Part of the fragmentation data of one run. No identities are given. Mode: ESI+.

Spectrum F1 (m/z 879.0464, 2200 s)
m=216.875 i=9, m=230.990 i=16, m=248.917 i=93, m=277.277 i=7, m=304.819 i=12, m=333.300 i=22, m=335.169 i=5, m=337.301 i=6, m=435.180 i=12, m=449.103 i=6, m=529.213 i=15, m=571.142 i=10, m=581.188 i=15, m=582.102 i=13, m=583.072 i=20, m=584.229 i=6, m=585.211 i=100, m=599.062 i=22, m=600.244 i=13, m=601.011 i=24, m=602.241 i=10, m=603.162 i=96

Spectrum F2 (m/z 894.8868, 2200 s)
m=216.831 i=3, m=230.945 i=4, m=248.840 i=36, m=581.079 i=4, m=598.975 i=16, m=600.044 i=4, m=616.920 i=5, m=861.261 i=48, m=862.205 i=25, m=863.191 i=10, m=875.214 i=100, m=876.246 i=54, m=877.141 i=19

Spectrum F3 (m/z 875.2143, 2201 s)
m=230.967 i=12, m=248.930 i=55, m=277.150 i=6, m=290.985 i=5, m=304.959 i=24, m=322.781 i=6, m=333.249 i=19, m=334.345 i=4, m=525.049 i=4, m=567.069 i=6, m=581.050 i=69, m=582.136 i=16, m=583.147 i=3, m=599.039 i=100, m=600.069 i=22, m=627.358 i=3, m=723.118 i=3, m=737.088 i=4, m=793.108 i=8

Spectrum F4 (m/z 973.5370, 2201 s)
m=230.813 i=7, m=248.964 i=39, m=305.037 i=5, m=341.013 i=48, m=415.912 i=22, m=614.256 i=11, m=614.886 i=28, m=693.785 i=12, m=694.948 i=8, m=695.922 i=15, m=696.974 i=22, m=698.549 i=7, m=899.380 i=7, m=939.219 i=36, m=940.318 i=36, m=941.502 i=6, m=953.154 i=100, m=954.257 i=100, m=955.250 i=37, m=956.174 i=4, m=970.710 i=7, m=971.399 i=5

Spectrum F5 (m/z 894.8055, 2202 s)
m=230.905 i=4, m=248.878 i=36, m=581.001 i=5, m=585.004 i=4, m=599.011 i=16, m=600.101 i=4, m=617.032 i=6, m=861.163 i=47, m=862.117 i=28, m=863.224 i=12, m=875.147 i=100, m=876.150 i=59, m=877.157 i=24

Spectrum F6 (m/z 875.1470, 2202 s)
m=216.946 i=4, m=230.896 i=13, m=248.862 i=50, m=277.218 i=5, m=290.876 i=3, m=304.884 i=21, m=315.165 i=4, m=322.919 i=6, m=333.180 i=17, m=334.199 i=5, m=487.022 i=3, m=525.137 i=4, m=567.167 i=9, m=581.041 i=64, m=582.049 i=14, m=598.981 i=100, m=600.134 i=16, m=737.311 i=6, m=779.243 i=4, m=792.953 i=7

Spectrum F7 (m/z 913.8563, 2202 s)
m=270.837 i=38, m=288.909 i=6, m=362.927 i=11, m=453.194 i=23, m=621.061 i=60, m=622.013 i=12, m=637.128 i=20, m=638.997 i=7, m=641.096 i=26, m=643.192 i=4, m=667.416 i=45, m=729.362 i=8, m=747.282 i=54, m=803.432 i=23, m=883.371 i=57, m=893.821 i=9, m=894.789 i=100, m=895.880 i=14, m=897.261 i=31

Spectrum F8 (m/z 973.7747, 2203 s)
m=230.897 i=6, m=248.975 i=33, m=322.945 i=8, m=340.772 i=76, m=415.857 i=18, m=614.548 i=63, m=680.403 i=6, m=683.118 i=23, m=694.009 i=13, m=696.015 i=10, m=697.120 i=17, m=698.196 i=9, m=939.145 i=43, m=940.276 i=32, m=941.304 i=7, m=942.250 i=5, m=953.214 i=100, m=954.340 i=97, m=955.255 i=34, m=956.520 i=13, m=971.208 i=13, m=972.091 i=11

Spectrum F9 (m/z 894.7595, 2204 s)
m=230.858 i=6, m=248.874 i=42, m=581.087 i=4, m=598.976 i=17, m=600.070 i=5, m=617.108 i=6, m=861.231 i=51, m=862.157 i=26, m=863.248 i=9, m=875.179 i=100, m=876.125 i=59, m=877.145 i=25

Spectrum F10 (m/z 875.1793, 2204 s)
m=216.996 i=5, m=230.893 i=10, m=248.852 i=59, m=249.881 i=3, m=277.137 i=6, m=290.872 i=4, m=304.844 i=21, m=322.956 i=6, m=333.162 i=22, m=525.048 i=4, m=567.161 i=9, m=580.999 i=69, m=582.069 i=17, m=598.980 i=100, m=599.985 i=17, m=737.140 i=4, m=763.202 i=4, m=793.074 i=8, m=857.350 i=3, m=858.267 i=3

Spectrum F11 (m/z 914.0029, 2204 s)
m=270.874 i=63, m=288.943 i=10, m=362.927 i=35, m=453.150 i=34, m=616.742 i=4, m=621.112 i=71, m=622.091 i=19, m=637.032 i=47, m=639.139 i=10, m=641.026 i=73, m=643.109 i=7, m=667.433 i=66, m=729.294 i=10, m=747.391 i=100, m=748.410 i=5, m=803.348 i=46, m=821.386 i=9, m=883.257 i=81, m=894.284 i=46, m=895.031 i=78, m=895.889 i=31, m=897.163 i=53

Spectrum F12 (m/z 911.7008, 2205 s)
m=239.142 i=4, m=248.914 i=3, m=341.112 i=11, m=515.863 i=3, m=618.214 i=9, m=619.167 i=5, m=620.957 i=22, m=637.020 i=5, m=638.909 i=7, m=653.238 i=5, m=697.159 i=3, m=735.071 i=4, m=808.078 i=6, m=812.696 i=4, m=890.082 i=6, m=892.702 i=33, m=893.385 i=100, m=894.204 i=63, m=895.231 i=7, m=908.823 i=3, m=909.464 i=11, m=910.172 i=6

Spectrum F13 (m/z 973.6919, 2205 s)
m=248.934 i=27, m=322.871 i=6, m=324.980 i=4, m=340.941 i=75, m=415.802 i=9, m=614.535 i=59, m=680.689 i=8, m=683.282 i=6, m=693.956 i=6, m=696.049 i=9, m=697.079 i=10, m=698.075 i=8, m=699.221 i=6, m=901.418 i=4, m=939.263 i=32, m=940.238 i=32, m=941.055 i=10, m=942.117 i=5, m=953.256 i=94, m=954.356 i=100, m=955.271 i=27, m=971.062 i=4

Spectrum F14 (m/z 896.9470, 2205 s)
m=230.861 i=5, m=248.875 i=39, m=340.978 i=4, m=601.127 i=3, m=603.061 i=11, m=621.103 i=54, m=622.118 i=11, m=862.325 i=3, m=863.206 i=20, m=864.452 i=16, m=865.211 i=45, m=876.044 i=8, m=877.145 i=43, m=878.388 i=28, m=879.145 i=100, m=880.178 i=4

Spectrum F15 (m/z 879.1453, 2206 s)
m=216.962 i=9, m=230.794 i=18, m=248.916 i=100, m=304.933 i=17, m=333.198 i=20, m=337.192 i=8, m=435.151 i=10, m=449.104 i=9, m=529.142 i=16, m=571.166 i=6, m=581.124 i=17, m=582.094 i=14, m=583.095 i=20, m=584.463 i=9, m=585.227 i=75, m=599.012 i=26, m=600.074 i=17, m=601.091 i=44, m=602.248 i=14, m=603.091 i=97, m=859.339 i=6, m=861.274 i=6

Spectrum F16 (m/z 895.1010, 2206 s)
m=230.908 i=6, m=248.874 i=39, m=581.116 i=3, m=585.073 i=3, m=599.090 i=14, m=600.065 i=4, m=617.058 i=5, m=621.102 i=3, m=861.156 i=49, m=862.272 i=28, m=863.175 i=9, m=875.107 i=100, m=876.207 i=65, m=877.159 i=24

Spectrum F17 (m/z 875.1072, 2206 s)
m=216.920 i=4, m=230.966 i=9, m=248.912 i=56, m=275.226 i=4, m=277.231 i=5, m=304.971 i=24, m=322.911 i=5, m=333.237 i=17, m=334.222 i=3, m=567.121 i=4, m=581.096 i=69, m=582.126 i=16, m=599.093 i=100, m=600.085 i=15, m=601.002 i=4, m=627.340 i=3, m=736.922 i=4, m=763.206 i=4, m=793.046 i=7, m=794.236 i=3

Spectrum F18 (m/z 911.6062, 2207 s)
m=265.158 i=3, m=340.885 i=9, m=452.942 i=3, m=617.609 i=5, m=618.522 i=5, m=621.028 i=9, m=625.363 i=3, m=636.515 i=3, m=639.125 i=7, m=645.623 i=3, m=646.380 i=5, m=691.049 i=5, m=699.118 i=5, m=757.012 i=3, m=825.373 i=6, m=867.583 i=5, m=892.210 i=14, m=893.182 i=100, m=894.166 i=65, m=895.349 i=7, m=909.015 i=9

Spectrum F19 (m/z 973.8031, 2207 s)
m=248.867 i=12, m=322.887 i=6, m=340.929 i=100, m=415.926 i=10, m=614.645 i=50, m=615.463 i=9, m=616.506 i=6, m=680.724 i=8, m=681.944 i=6, m=682.899 i=12, m=693.666 i=5, m=696.960 i=10, m=901.233 i=6, m=939.244 i=34, m=940.277 i=20, m=941.229 i=7, m=953.205 i=79, m=954.379 i=78, m=955.270 i=30, m=956.375 i=8, m=971.100 i=10, m=972.094 i=14

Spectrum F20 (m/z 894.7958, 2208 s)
m=230.937 i=5, m=248.890 i=35, m=581.077 i=4, m=598.996 i=17, m=600.032 i=5, m=617.014 i=5, m=861.264 i=46, m=862.164 i=26, m=863.202 i=9, m=875.209 i=100, m=876.108 i=51, m=877.136 i=17

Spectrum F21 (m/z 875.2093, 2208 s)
m=216.920 i=3, m=230.956 i=12, m=248.851 i=55, m=275.163 i=4, m=277.188 i=4, m=290.877 i=4, m=304.941 i=28, m=322.839 i=10, m=333.150 i=23, m=334.193 i=5, m=567.188 i=9, m=581.080 i=79, m=582.094 i=17, m=599.021 i=100, m=600.062 i=18, m=736.989 i=4, m=763.137 i=5, m=779.102 i=3, m=792.967 i=5, m=794.105 i=3, m=857.265 i=5

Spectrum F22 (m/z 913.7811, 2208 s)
m=270.900 i=42, m=288.933 i=5, m=362.902 i=21, m=453.118 i=24, m=616.831 i=6, m=618.690 i=5, m=620.445 i=4, m=621.056 i=60, m=622.103 i=9, m=637.124 i=20, m=639.163 i=7, m=641.126 i=43, m=643.049 i=4, m=667.364 i=49, m=729.319 i=10, m=747.396 i=60, m=803.393 i=31, m=821.335 i=6, m=883.284 i=61, m=893.904 i=15, m=894.999 i=100, m=897.159 i=33

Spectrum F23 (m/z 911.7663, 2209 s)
m=209.057 i=4, m=341.005 i=4, m=518.024 i=3, m=531.278 i=4, m=564.003 i=4, m=618.325 i=4, m=621.126 i=43, m=636.953 i=6, m=639.228 i=30, m=640.987 i=3, m=644.324 i=9, m=690.826 i=4, m=727.339 i=3, m=824.856 i=7, m=849.153 i=5, m=857.112 i=6, m=892.961 i=100, m=894.256 i=39, m=895.134 i=19, m=895.785 i=5, m=909.484 i=7, m=910.250 i=4

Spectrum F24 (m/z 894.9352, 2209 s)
m=230.983 i=5, m=248.876 i=34, m=581.189 i=4, m=599.064 i=14, m=600.008 i=5, m=617.066 i=4, m=861.263 i=47, m=862.218 i=22, m=863.170 i=9, m=875.212 i=100, m=876.209 i=54, m=877.153 i=18

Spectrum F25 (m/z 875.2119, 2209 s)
m=216.791 i=5, m=230.858 i=10, m=248.957 i=54, m=275.195 i=5, m=276.949 i=8, m=304.968 i=24, m=322.895 i=6, m=333.118 i=16, m=334.183 i=4, m=525.009 i=4, m=567.153 i=10, m=581.050 i=66, m=582.151 i=17, m=598.966 i=100, m=599.959 i=25, m=723.076 i=4, m=763.169 i=6, m=793.109 i=7

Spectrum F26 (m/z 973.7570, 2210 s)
m=248.879 i=22, m=322.906 i=6, m=340.893 i=100, m=341.932 i=7, m=415.667 i=5, m=613.864 i=20, m=614.778 i=64, m=615.584 i=7, m=680.697 i=6, m=682.464 i=5, m=683.132 i=4, m=693.892 i=4, m=695.943 i=4, m=696.914 i=6, m=703.276 i=4, m=939.154 i=31, m=940.247 i=16, m=941.419 i=11, m=953.213 i=61, m=954.414 i=82, m=955.326 i=28, m=971.190 i=9

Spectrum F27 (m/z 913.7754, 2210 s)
m=270.874 i=46, m=288.974 i=9, m=362.913 i=22, m=453.169 i=34, m=616.741 i=4, m=621.087 i=60, m=622.135 i=7, m=637.055 i=37, m=639.222 i=10, m=640.385 i=5, m=641.036 i=47, m=643.288 i=3, m=667.465 i=48, m=729.360 i=8, m=747.385 i=70, m=803.248 i=28, m=821.346 i=3, m=883.290 i=67, m=893.388 i=6, m=894.729 i=100, m=895.875 i=13, m=897.195 i=36

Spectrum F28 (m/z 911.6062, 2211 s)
m=235.026 i=9, m=292.046 i=16, m=340.970 i=12, m=607.288 i=17, m=618.358 i=16, m=620.680 i=14, m=621.312 i=8, m=636.686 i=7, m=639.161 i=100, m=646.211 i=9, m=684.053 i=8, m=698.135 i=10, m=774.071 i=14, m=826.383 i=13, m=851.445 i=8, m=874.710 i=17, m=877.660 i=10, m=892.719 i=92, m=893.404 i=89, m=894.285 i=75, m=895.077 i=14, m=909.598 i=8

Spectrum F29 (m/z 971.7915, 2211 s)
m=230.973 i=5, m=248.906 i=41, m=250.738 i=6, m=340.980 i=7, m=415.829 i=13, m=416.755 i=6, m=691.990 i=6, m=693.913 i=9, m=695.054 i=7, m=695.957 i=44, m=696.891 i=18, m=937.251 i=31, m=939.028 i=65, m=940.281 i=22, m=941.419 i=6, m=951.162 i=56, m=952.270 i=26, m=953.222 i=100, m=954.185 i=44, m=955.426 i=15, m=969.247 i=30, m=970.161 i=15

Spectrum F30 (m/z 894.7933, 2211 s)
m=230.860 i=4, m=248.896 i=35, m=581.064 i=4, m=598.978 i=14, m=600.152 i=3, m=617.028 i=4, m=861.223 i=49, m=862.263 i=25, m=863.218 i=7, m=875.173 i=100, m=876.212 i=52, m=877.170 i=16

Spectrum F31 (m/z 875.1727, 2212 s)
m=216.981 i=5, m=230.882 i=10, m=248.882 i=44, m=275.100 i=4, m=277.141 i=9, m=290.899 i=4, m=304.870 i=27, m=315.158 i=3, m=322.904 i=7, m=333.159 i=14, m=334.284 i=5, m=525.104 i=3, m=567.161 i=7, m=581.088 i=63, m=582.046 i=13, m=599.059 i=100, m=600.031 i=18, m=736.992 i=5, m=763.106 i=3, m=793.083 i=7, m=794.169 i=3, m=857.081 i=3

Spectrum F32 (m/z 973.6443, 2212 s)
m=248.969 i=14, m=322.994 i=5, m=340.907 i=100, m=341.943 i=10, m=362.817 i=3, m=415.870 i=4, m=614.162 i=22, m=614.832 i=41, m=615.764 i=12, m=680.513 i=10, m=681.497 i=4, m=693.969 i=4, m=695.992 i=5, m=697.027 i=8, m=939.174 i=16, m=940.354 i=13, m=941.494 i=4, m=953.186 i=44, m=954.339 i=74, m=955.249 i=46, m=971.145 i=4

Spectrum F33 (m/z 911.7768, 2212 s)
m=340.989 i=11, m=614.377 i=8, m=615.032 i=9, m=617.984 i=6, m=618.602 i=9, m=621.042 i=27, m=639.202 i=65, m=644.766 i=6, m=689.977 i=9, m=690.851 i=6, m=698.744 i=6, m=825.258 i=9, m=826.812 i=6, m=845.118 i=7, m=866.077 i=6, m=887.667 i=7, m=890.906 i=7, m=892.013 i=8, m=893.242 i=100, m=894.183 i=63, m=895.024 i=30, m=909.514 i=22

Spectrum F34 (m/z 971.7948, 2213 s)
m=248.903 i=45, m=340.826 i=12, m=415.888 i=11, m=628.698 i=7, m=693.149 i=7, m=695.900 i=37, m=696.956 i=9, m=698.889 i=6, m=803.128 i=10, m=937.265 i=25, m=938.226 i=10, m=939.157 i=49, m=940.261 i=20, m=941.141 i=6, m=951.175 i=47, m=952.012 i=32, m=953.203 i=100, m=954.304 i=43, m=955.189 i=22, m=959.560 i=8, m=969.204 i=35, m=970.137 i=11

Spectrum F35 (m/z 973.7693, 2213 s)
m=248.951 i=9, m=322.925 i=4, m=340.896 i=100, m=341.863 i=11, m=415.775 i=4, m=614.015 i=10, m=614.749 i=53, m=615.827 i=17, m=680.799 i=7, m=681.724 i=6, m=697.018 i=5, m=939.113 i=9, m=940.211 i=8, m=953.154 i=29, m=954.202 i=32, m=954.924 i=36, m=955.849 i=15, m=971.365 i=3

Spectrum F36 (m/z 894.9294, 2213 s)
m=230.849 i=5, m=248.873 i=32, m=581.131 i=4, m=598.966 i=15, m=600.060 i=5, m=617.033 i=4, m=861.181 i=47, m=862.190 i=26, m=863.222 i=10, m=875.198 i=100, m=876.204 i=51, m=877.136 i=18

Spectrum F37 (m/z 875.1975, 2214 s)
m=216.925 i=4, m=230.876 i=9, m=248.841 i=61, m=275.312 i=4, m=277.097 i=6, m=290.855 i=5, m=304.903 i=26, m=315.233 i=5, m=322.871 i=4, m=333.220 i=13, m=525.092 i=3, m=567.121 i=8, m=581.078 i=66, m=582.131 i=15, m=599.036 i=100, m=600.094 i=17, m=736.970 i=5, m=763.043 i=5, m=793.016 i=8, m=857.253 i=5

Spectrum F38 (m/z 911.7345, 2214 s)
m=340.869 i=7, m=362.965 i=4, m=487.392 i=3, m=587.427 i=3, m=608.651 i=3, m=618.418 i=11, m=621.126 i=10, m=637.053 i=5, m=639.077 i=82, m=644.316 i=4, m=645.365 i=3, m=685.189 i=3, m=804.537 i=4, m=805.946 i=3, m=874.306 i=3, m=892.059 i=14, m=893.176 i=100, m=894.320 i=42, m=895.369 i=8, m=909.876 i=7

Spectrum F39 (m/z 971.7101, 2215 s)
m=248.942 i=28, m=341.043 i=17, m=415.822 i=15, m=588.710 i=7, m=693.834 i=4, m=695.897 i=29, m=696.910 i=11, m=698.067 i=6, m=803.260 i=5, m=897.105 i=7, m=908.936 i=8, m=935.942 i=5, m=937.186 i=23, m=938.347 i=5, m=939.260 i=44, m=940.312 i=21, m=951.176 i=55, m=952.565 i=48, m=953.336 i=100, m=954.253 i=42, m=955.398 i=7, m=969.208 i=35

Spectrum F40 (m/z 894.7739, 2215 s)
m=230.998 i=5, m=248.892 i=34, m=581.048 i=4, m=585.083 i=3, m=598.981 i=15, m=600.090 i=5, m=617.060 i=4, m=861.253 i=46, m=862.198 i=24, m=863.236 i=8, m=875.218 i=100, m=876.162 i=52, m=877.168 i=16

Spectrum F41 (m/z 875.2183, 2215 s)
m=216.839 i=4, m=230.930 i=9, m=248.911 i=56, m=275.246 i=5, m=277.220 i=5, m=290.853 i=5, m=304.949 i=26, m=315.130 i=4, m=322.819 i=6, m=333.198 i=18, m=334.151 i=4, m=567.113 i=6, m=581.072 i=63, m=582.106 i=18, m=598.941 i=100, m=600.075 i=19, m=737.150 i=4, m=763.175 i=4, m=778.934 i=4, m=793.042 i=9, m=857.239 i=3

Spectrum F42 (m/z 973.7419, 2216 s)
m=248.949 i=7, m=304.985 i=5, m=322.967 i=8, m=340.894 i=100, m=341.863 i=13, m=415.778 i=3, m=614.089 i=20, m=614.781 i=48, m=615.641 i=23, m=635.154 i=5, m=680.379 i=5, m=681.531 i=6, m=696.939 i=3, m=939.176 i=9, m=940.241 i=6, m=941.358 i=4, m=953.096 i=17, m=954.157 i=28, m=954.832 i=20, m=955.519 i=31, m=956.372 i=4

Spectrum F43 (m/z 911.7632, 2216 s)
m=340.862 i=8, m=342.033 i=4, m=551.541 i=3, m=608.471 i=5, m=614.642 i=11, m=618.632 i=11, m=621.173 i=13, m=638.049 i=4, m=639.184 i=100, m=644.522 i=6, m=748.616 i=4, m=850.659 i=3, m=876.093 i=4, m=877.094 i=4, m=879.913 i=7, m=892.393 i=16, m=893.141 i=57, m=894.071 i=35, m=894.894 i=6, m=909.264 i=7

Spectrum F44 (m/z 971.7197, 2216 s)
m=230.998 i=5, m=248.903 i=56, m=340.931 i=22, m=415.678 i=12, m=614.230 i=9, m=615.051 i=6, m=694.199 i=6, m=696.023 i=35, m=697.071 i=11, m=701.655 i=5, m=881.891 i=5, m=937.279 i=25, m=938.652 i=29, m=939.305 i=49, m=940.389 i=42, m=941.308 i=9, m=951.255 i=54, m=952.183 i=32, m=953.194 i=100, m=954.242 i=56, m=955.287 i=15, m=969.190 i=33

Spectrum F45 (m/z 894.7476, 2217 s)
m=230.945 i=4, m=248.922 i=35, m=581.028 i=4, m=585.050 i=3, m=598.952 i=14, m=600.085 i=4, m=617.048 i=5, m=619.173 i=3, m=861.205 i=48, m=862.179 i=22, m=863.267 i=9, m=875.196 i=100, m=876.154 i=46, m=877.176 i=16

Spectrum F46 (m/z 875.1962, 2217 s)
m=230.931 i=8, m=248.900 i=61, m=277.150 i=7, m=290.879 i=7, m=304.982 i=23, m=315.303 i=3, m=322.891 i=5, m=333.164 i=19, m=334.383 i=3, m=525.129 i=3, m=567.080 i=7, m=581.050 i=75, m=582.125 i=19, m=599.015 i=100, m=600.121 i=21, m=737.074 i=3, m=763.173 i=4, m=793.099 i=7, m=857.246 i=4

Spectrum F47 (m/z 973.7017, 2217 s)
m=248.932 i=7, m=304.906 i=5, m=323.017 i=6, m=340.909 i=100, m=341.941 i=11, m=614.064 i=12, m=614.780 i=49, m=615.668 i=21, m=635.008 i=4, m=680.566 i=8, m=681.737 i=3, m=939.318 i=8, m=940.190 i=4, m=953.381 i=20, m=954.526 i=42, m=955.599 i=31

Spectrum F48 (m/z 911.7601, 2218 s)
m=340.768 i=11, m=614.772 i=7, m=618.312 i=4, m=619.336 i=3, m=621.073 i=4, m=639.104 i=100, m=891.694 i=5, m=892.994 i=73, m=894.261 i=24, m=895.045 i=5, m=909.203 i=5

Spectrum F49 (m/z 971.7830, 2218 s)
m=230.828 i=10, m=248.882 i=54, m=340.905 i=26, m=415.862 i=16, m=614.624 i=21, m=622.026 i=10, m=691.925 i=5, m=692.953 i=6, m=695.287 i=14, m=696.019 i=39, m=697.137 i=10, m=831.084 i=6, m=937.367 i=16, m=938.146 i=11, m=939.216 i=47, m=940.367 i=24, m=951.219 i=57, m=952.414 i=45, m=953.222 i=100, m=954.185 i=50, m=954.855 i=14, m=969.244 i=36

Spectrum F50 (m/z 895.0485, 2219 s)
m=230.914 i=5, m=248.894 i=37, m=581.204 i=4, m=585.029 i=3, m=599.088 i=15, m=600.080 i=4, m=617.081 i=4, m=619.088 i=3, m=861.164 i=52, m=862.163 i=28, m=863.267 i=11, m=875.086 i=100, m=876.127 i=60, m=877.183 i=22

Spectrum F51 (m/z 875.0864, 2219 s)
m=216.968 i=5, m=230.935 i=8, m=248.824 i=54, m=275.091 i=4, m=277.168 i=5, m=290.870 i=4, m=304.808 i=28, m=322.863 i=7, m=333.213 i=18, m=334.211 i=3, m=567.090 i=9, m=581.137 i=73, m=582.115 i=18, m=599.066 i=100, m=600.074 i=22, m=627.418 i=3, m=737.195 i=4, m=793.095 i=6

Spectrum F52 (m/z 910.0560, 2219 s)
m=341.061 i=14, m=439.060 i=9, m=594.172 i=15, m=605.064 i=11, m=606.576 i=11, m=607.449 i=12, m=608.401 i=23, m=614.233 i=20, m=618.112 i=8, m=618.835 i=13, m=649.505 i=18, m=690.652 i=20, m=698.850 i=9, m=768.863 i=15, m=786.868 i=21, m=824.225 i=7, m=849.998 i=9, m=889.455 i=11, m=890.901 i=16, m=892.282 i=100, m=893.142 i=85, m=908.316 i=25

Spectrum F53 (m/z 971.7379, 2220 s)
m=230.931 i=7, m=248.921 i=38, m=340.880 i=35, m=415.830 i=14, m=614.546 i=29, m=694.021 i=10, m=695.458 i=7, m=696.215 i=32, m=697.053 i=12, m=698.216 i=5, m=895.847 i=5, m=897.458 i=8, m=937.286 i=10, m=938.478 i=10, m=939.227 i=49, m=940.249 i=19, m=951.264 i=47, m=952.515 i=47, m=953.299 i=100, m=954.173 i=39, m=955.106 i=16, m=969.247 i=29

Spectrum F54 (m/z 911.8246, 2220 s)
m=340.940 i=14, m=363.034 i=4, m=614.610 i=8, m=618.872 i=10, m=620.996 i=7, m=637.130 i=6, m=639.134 i=100, m=641.157 i=5, m=877.039 i=5, m=892.814 i=50, m=893.921 i=41, m=909.441 i=4

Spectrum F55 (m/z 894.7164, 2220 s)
m=230.878 i=4, m=248.918 i=32, m=580.997 i=4, m=598.933 i=14, m=600.059 i=4, m=617.023 i=5, m=861.273 i=47, m=862.218 i=22, m=863.191 i=7, m=875.234 i=100, m=876.184 i=44, m=877.234 i=14

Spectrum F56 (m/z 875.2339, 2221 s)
m=216.967 i=6, m=230.941 i=5, m=248.949 i=51, m=275.131 i=3, m=277.091 i=6, m=290.975 i=4, m=304.867 i=20, m=322.845 i=7, m=333.253 i=14, m=334.249 i=3, m=525.068 i=3, m=567.113 i=7, m=581.041 i=63, m=582.083 i=16, m=599.060 i=100, m=600.087 i=18, m=737.192 i=4, m=763.073 i=4, m=793.047 i=8, m=793.959 i=3, m=857.322 i=5

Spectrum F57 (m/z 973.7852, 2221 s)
m=248.871 i=6, m=322.961 i=5, m=340.931 i=100, m=341.945 i=5, m=362.877 i=3, m=614.184 i=14, m=614.829 i=54, m=615.752 i=11, m=634.999 i=6, m=680.728 i=6, m=939.243 i=4, m=940.241 i=4, m=953.253 i=19, m=954.199 i=37, m=954.820 i=31, m=955.624 i=8, m=956.251 i=3

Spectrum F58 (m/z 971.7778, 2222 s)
m=248.892 i=25, m=340.923 i=42, m=415.654 i=8, m=587.453 i=5, m=614.637 i=18, m=692.954 i=6, m=693.933 i=5, m=696.054 i=19, m=697.259 i=7, m=898.231 i=4, m=909.853 i=5, m=924.116 i=5, m=937.362 i=9, m=938.610 i=13, m=939.364 i=40, m=940.461 i=18, m=951.222 i=43, m=952.111 i=19, m=953.242 i=100, m=954.378 i=61, m=955.537 i=5, m=969.209 i=26

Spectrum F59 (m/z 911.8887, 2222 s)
m=340.903 i=13, m=614.808 i=8, m=617.804 i=8, m=618.709 i=10, m=619.635 i=4, m=621.088 i=7, m=637.022 i=4, m=639.159 i=100, m=892.140 i=15, m=893.148 i=42, m=894.107 i=23, m=894.959 i=7

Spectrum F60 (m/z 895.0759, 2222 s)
m=230.865 i=5, m=248.855 i=37, m=581.160 i=4, m=585.031 i=3, m=599.079 i=16, m=600.052 i=6, m=617.053 i=4, m=861.200 i=50, m=862.260 i=30, m=863.217 i=9, m=875.118 i=100, m=876.209 i=63, m=877.201 i=19

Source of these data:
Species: Natronocalculus amylovorans
Acquired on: LTQ XL
Sample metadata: setting: hypersaline lake isolate; material: archaeal biomass lipid extract
Study: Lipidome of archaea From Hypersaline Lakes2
